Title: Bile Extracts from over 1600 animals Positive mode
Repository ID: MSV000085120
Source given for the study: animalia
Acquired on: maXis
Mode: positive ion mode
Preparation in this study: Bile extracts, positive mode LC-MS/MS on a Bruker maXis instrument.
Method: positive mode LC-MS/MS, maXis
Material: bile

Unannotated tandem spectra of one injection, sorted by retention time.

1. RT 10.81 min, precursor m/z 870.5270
LARGE (>33%): 146.9864; 619.4664; 743.4513; 802.5344; 803.5546; 867.6451; 868.6531 | MEDIUM (8-33%): 164.9965; 184.0728; 433.2882; 597.4910; 598.5027; 617.4505; 618.4744; 619.3876; 620.4843; 744.4779; 800.5289; 801.6102; 801.6581; 802.4399; 803.4488; 804.5239; 804.5721; 867.5134 | SMALL (<8%): 226.9513; 621.4921; 743.3429

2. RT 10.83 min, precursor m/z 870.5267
LARGE (>33%): 146.9877; 619.4737; 620.4803; 743.4669; 802.5351; 803.5460; 867.6436; 868.6489 | MEDIUM (8-33%): 187.1475; 226.9556; 321.2327; 597.4773; 617.4375; 744.4070; 744.4687; 745.4708; 800.5060; 801.5298; 802.6205; 803.4785; 804.5437 | SMALL (<8%): 164.9954; 617.3828; 618.4721; 619.2973; 620.3720; 803.2970; 805.5624

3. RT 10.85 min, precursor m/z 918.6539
LARGE (>33%): 850.6788; 851.6802 | MEDIUM (8-33%): 226.9543; 852.5566; 852.6789 | SMALL (<8%): 158.9697; 162.1036; 226.8781; 294.9467; 317.2068; 319.2218; 347.1761; 513.2228; 561.3877; 639.5004; 669.4628; 669.5015; 793.4623; 850.4583; 850.5056; 851.5104; 852.4981; 872.6528; 873.6513; 915.1983; 915.7930; 916.7513; 918.6629

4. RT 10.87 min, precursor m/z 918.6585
LARGE (>33%): 850.6754; 851.6839 | MEDIUM (8-33%): 226.9529; 850.5582; 852.6776 | SMALL (<8%): 158.9649; 294.9409; 317.2040; 475.3511; 577.5222; 604.5663; 639.4772; 647.5157; 669.4850; 777.4797; 777.5235; 794.4972; 849.6432; 849.7085; 851.5369; 852.5024; 852.5558; 853.5349; 853.6198; 853.6776; 915.6636; 915.7451; 916.7621

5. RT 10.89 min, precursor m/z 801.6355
LARGE (>33%): 146.9866; 184.0761; 433.2887; 619.4695; 801.6365 | MEDIUM (8-33%): 318.1851; 319.1871; 341.2066; 387.2425; 434.2914; 597.4839; 620.4781; 687.5377; 743.4558; 744.4620 | SMALL (<8%): 164.9944; 251.1641; 311.2541; 320.1853; 342.2076; 433.1927; 598.4922; 617.4448; 621.4647; 686.5150; 687.4974; 688.5415; 799.6093

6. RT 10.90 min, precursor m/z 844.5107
LARGE (>33%): 146.9859; 593.4469; 717.4469; 776.5215; 777.5249 | MEDIUM (8-33%): 158.9733; 184.0784; 187.9984; 226.9488; 571.4783; 594.3912; 594.4642; 660.4888; 718.3670; 718.4391; 719.4343; 777.4852; 841.6439; 842.7563 | SMALL (<8%): 135.1096; 369.3437; 571.4127; 572.4600; 573.2934; 595.4520; 774.4872; 776.3939; 778.5181

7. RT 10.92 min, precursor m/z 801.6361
LARGE (>33%): 146.9853; 184.0760; 433.2914; 619.4661; 801.6376 | MEDIUM (8-33%): 319.1856; 341.2076; 434.2931; 597.4792; 620.4702; 687.5311; 743.4641; 744.4683 | SMALL (<8%): 164.9971; 251.1641; 311.2527; 318.1780; 320.1873; 342.1875; 387.2507; 435.2922; 598.4848; 617.4544; 621.4658; 686.5230; 688.5365; 741.4567; 799.6422

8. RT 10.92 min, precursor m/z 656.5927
LARGE (>33%): 656.6014 | SMALL (<8%): 290.2098; 380.3664; 511.3335; 586.5428

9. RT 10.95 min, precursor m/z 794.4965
LARGE (>33%): 146.9868; 184.0753; 656.5914; 657.5959; 660.5848; 667.4338; 726.4982 | MEDIUM (8-33%): 185.0811; 369.3505; 521.4500; 543.4341; 544.4337; 656.4942; 658.6007; 660.5455; 661.5900; 668.3665; 668.4310; 726.4417; 727.5112 | SMALL (<8%): 186.0786; 439.2224; 522.4591; 659.6021; 662.5791; 667.3226; 727.4366; 728.4926

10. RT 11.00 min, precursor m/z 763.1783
LARGE (>33%): 763.1780 | SMALL (<8%): 146.9897; 167.0579; 168.0607; 169.0575; 184.0766; 225.0443; 239.0995; 240.0949; 241.0987; 299.0618; 300.0636; 301.0569; 302.0560; 355.0705; 357.0638; 359.0309; 360.0265; 361.0211; 415.0370; 416.0329; 417.0367; 431.0637; 581.4613; 630.5817; 631.5833; 692.6149; 759.6175

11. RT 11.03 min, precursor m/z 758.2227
LARGE (>33%): 167.0595; 184.0762; 239.0946; 299.0613; 359.0277 | MEDIUM (8-33%): 185.0801; 225.0454; 281.0485; 300.0609; 301.0569; 355.0709; 360.0337; 361.0219; 415.0279; 416.0331; 429.0945; 475.3326; 503.1070 | SMALL (<8%): 125.0055; 168.0534; 240.0962; 241.1001; 285.0079; 298.9991; 302.0684; 344.9766; 417.0205; 501.3547

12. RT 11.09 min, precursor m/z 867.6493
LARGE (>33%): 146.9843; 619.4643; 743.4129; 743.4703; 802.5295 | MEDIUM (8-33%): 158.9719; 184.0743; 311.2519; 597.4852; 618.4419; 619.3639; 620.4703; 630.5751; 631.5803; 731.5808; 741.4212; 742.4573; 743.3624; 744.4625; 745.4722; 797.6124; 799.6579; 800.4615; 800.5210; 800.6863; 802.3955; 802.4376; 803.5070

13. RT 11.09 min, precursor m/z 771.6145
LARGE (>33%): 771.6115 | MEDIUM (8-33%): 146.9840; 184.0791; 185.0815; 195.0964; 223.1380; 226.9574; 467.3865; 489.3168; 489.3615; 515.3724; 593.4579; 599.5094; 631.5785; 717.4539; 769.5585; 769.5982 | SMALL (<8%): 119.0871; 146.9582; 149.1383; 303.2325; 465.3724; 490.3500; 493.3843; 515.2755; 517.3751; 632.5837; 769.1607

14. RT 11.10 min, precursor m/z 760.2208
LARGE (>33%): 167.0603; 225.0425; 239.0953; 299.0612; 355.0644; 359.0273; 415.0357; 757.6154 | MEDIUM (8-33%): 146.9834; 149.0477; 168.0625; 184.0766; 223.0703; 226.0487; 300.0634; 301.0568; 302.0529; 341.0236; 344.9775; 356.0769; 360.0305; 361.0365; 416.0428; 429.0724; 559.4761; 692.6060; 757.5145; 758.5959

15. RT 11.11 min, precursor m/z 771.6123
LARGE (>33%): 771.6143 | MEDIUM (8-33%): 146.9850; 184.0701; 195.1038; 489.3595; 515.3596; 571.4642; 593.4460; 769.5870 | SMALL (<8%): 121.1085; 147.1199; 184.0328; 223.1124; 226.9345; 226.9579; 239.2379; 467.3736; 487.3481; 490.3716; 517.3870; 577.5184; 599.5040; 600.5073; 631.5881; 633.5459; 633.5912; 700.4675; 717.4420

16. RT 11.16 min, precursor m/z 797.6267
LARGE (>33%): 146.9840; 797.6229 | MEDIUM (8-33%): 109.1067; 184.0655; 195.1019; 318.1827; 319.1878; 341.2132; 433.2953; 515.3671; 521.4673; 543.4346; 617.4420; 619.4705; 667.4194; 668.4367; 726.5049; 727.4961; 727.5219; 741.4446; 743.4595 | SMALL (<8%): 173.1241; 311.2592; 493.3776; 544.4331; 597.4826; 618.4586; 625.5209

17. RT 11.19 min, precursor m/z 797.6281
LARGE (>33%): 146.9851; 797.6296 | MEDIUM (8-33%): 184.0758; 319.1888; 341.2103; 433.2987; 515.3625; 521.4463; 543.4370; 617.4499; 619.4093; 619.4673; 625.5239; 660.5904; 667.4321; 668.4387; 726.4636; 726.5070; 727.5032; 743.4706 | SMALL (<8%): 311.2688; 434.2921; 516.3653; 517.3837; 544.4536; 603.5249; 618.4709; 741.4219

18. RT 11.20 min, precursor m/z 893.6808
LARGE (>33%): 643.4728; 825.6943; 826.6924 | MEDIUM (8-33%): 146.9852; 319.2225; 569.4427; 571.4653; 597.4456; 644.4656; 767.4604; 825.5660; 826.5333; 826.6275; 827.5330; 827.7010 | SMALL (<8%): 184.0745; 237.2197; 239.2433; 317.2135; 357.2251; 549.4824; 611.4990; 726.5140; 827.5942; 828.7184; 889.6349; 890.7073; 893.6868

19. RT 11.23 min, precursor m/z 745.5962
LARGE (>33%): 184.0738; 745.6007 | MEDIUM (8-33%): 195.1018; 467.3602; 489.3558; 490.3777; 551.4813; 743.6357 | SMALL (<8%): 155.1090; 185.0714; 196.1027; 416.0467; 461.3281; 490.3290; 552.4932; 573.4788; 574.4874; 605.5624; 659.4675; 707.4549; 743.5770

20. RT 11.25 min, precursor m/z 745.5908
LARGE (>33%): 184.0770; 489.3451; 745.5925 | MEDIUM (8-33%): 185.0851; 195.1008; 467.3761; 490.3474; 552.5011; 574.4844; 674.5880 | SMALL (<8%): 109.1069; 149.0356; 173.1294; 189.1642; 195.0762; 196.1034; 373.2423; 491.3592; 502.0329; 551.5018; 552.4629; 573.4662

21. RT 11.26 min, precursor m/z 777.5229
LARGE (>33%): 146.9852; 184.0755 | MEDIUM (8-33%): 593.4495; 594.4547; 717.4454 | SMALL (<8%): 164.9984; 185.0762; 489.2399; 571.3820; 571.4725; 572.4482; 572.4783; 595.4720; 718.4457; 773.6097; 775.5747; 777.5219

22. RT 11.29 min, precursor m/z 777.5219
LARGE (>33%): 184.0768 | MEDIUM (8-33%): 146.9857; 593.4486; 594.4618; 717.4452 | SMALL (<8%): 125.0066; 147.9915; 165.0006; 185.0796; 313.2792; 571.4764; 572.4436; 572.4732; 595.4414; 706.6346; 718.4487; 773.5907; 773.6348; 777.5299

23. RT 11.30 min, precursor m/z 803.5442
LARGE (>33%): 146.9855; 184.0750; 433.2860; 619.4641; 620.4734; 743.4628; 801.6348 | MEDIUM (8-33%): 311.2530; 319.1859; 369.2335; 387.2408; 434.3043; 597.4929; 598.5005; 621.4585; 744.4757; 799.6747; 800.6750; 803.5542 | SMALL (<8%): 185.0760; 237.2249; 318.1844; 388.2572; 744.4205; 745.4570; 799.6113; 800.5158; 801.5209

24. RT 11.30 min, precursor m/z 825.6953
LARGE (>33%): 146.9846; 643.4632; 825.6945 | MEDIUM (8-33%): 184.0751; 521.4476; 543.4416; 547.4839; 549.4778; 550.4807; 571.4725; 621.4954; 643.4101; 644.4639; 645.4691; 767.4006; 767.4693; 768.4438; 823.6522 | SMALL (<8%): 99.0897; 237.2261; 476.3265; 522.4537; 544.4136; 569.4427; 572.4501; 575.4851; 622.4767; 769.4929

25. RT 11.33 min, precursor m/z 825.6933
LARGE (>33%): 146.9841; 643.4313; 643.4752; 825.6911 | MEDIUM (8-33%): 95.0943; 121.1087; 164.9955; 184.0719; 211.2100; 219.2100; 522.4666; 543.4361; 547.4496; 549.4774; 550.4884; 569.4579; 571.4670; 621.4385; 621.4816; 644.4750; 645.4756; 767.4091; 767.4650; 823.6584 | SMALL (<8%): 123.1267; 193.1964; 351.2340; 521.4539

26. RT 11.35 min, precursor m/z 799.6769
LARGE (>33%): 146.9850; 184.0755; 433.2906; 619.4688; 743.4673; 797.6309; 799.6674 | MEDIUM (8-33%): 164.9822; 195.1041; 211.2130; 311.2626; 341.1922; 369.2374; 387.2401; 434.3009; 515.3658; 521.4557; 543.4435; 545.4650; 571.4695; 597.4901; 598.4909; 617.4609; 620.4573; 741.4468; 742.4510; 744.4639; 797.5471

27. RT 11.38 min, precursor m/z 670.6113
LARGE (>33%): 670.6074 | SMALL (<8%): 485.3836

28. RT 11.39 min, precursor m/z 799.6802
LARGE (>33%): 146.9857; 184.0760; 433.2899; 619.4637; 743.4597; 799.6786 | MEDIUM (8-33%): 195.1017; 311.2564; 341.2106; 387.2531; 433.2430; 434.2892; 489.2331; 515.3616; 521.4572; 543.4343; 545.4202; 549.4765; 571.4600; 597.4607; 598.4946; 617.4356; 620.4673; 741.3967; 741.4418; 743.4047; 744.4555; 797.6039

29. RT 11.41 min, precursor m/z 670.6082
LARGE (>33%): 670.6058 | SMALL (<8%): 668.6046

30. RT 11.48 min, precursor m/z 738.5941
LARGE (>33%): 670.6034; 671.6079 | MEDIUM (8-33%): 146.9846; 184.0760; 672.6157 | SMALL (<8%): 162.1382; 185.0708; 198.1973; 235.2153; 555.4408; 670.4915; 671.3909; 671.4962; 673.6228; 674.6075; 679.4277
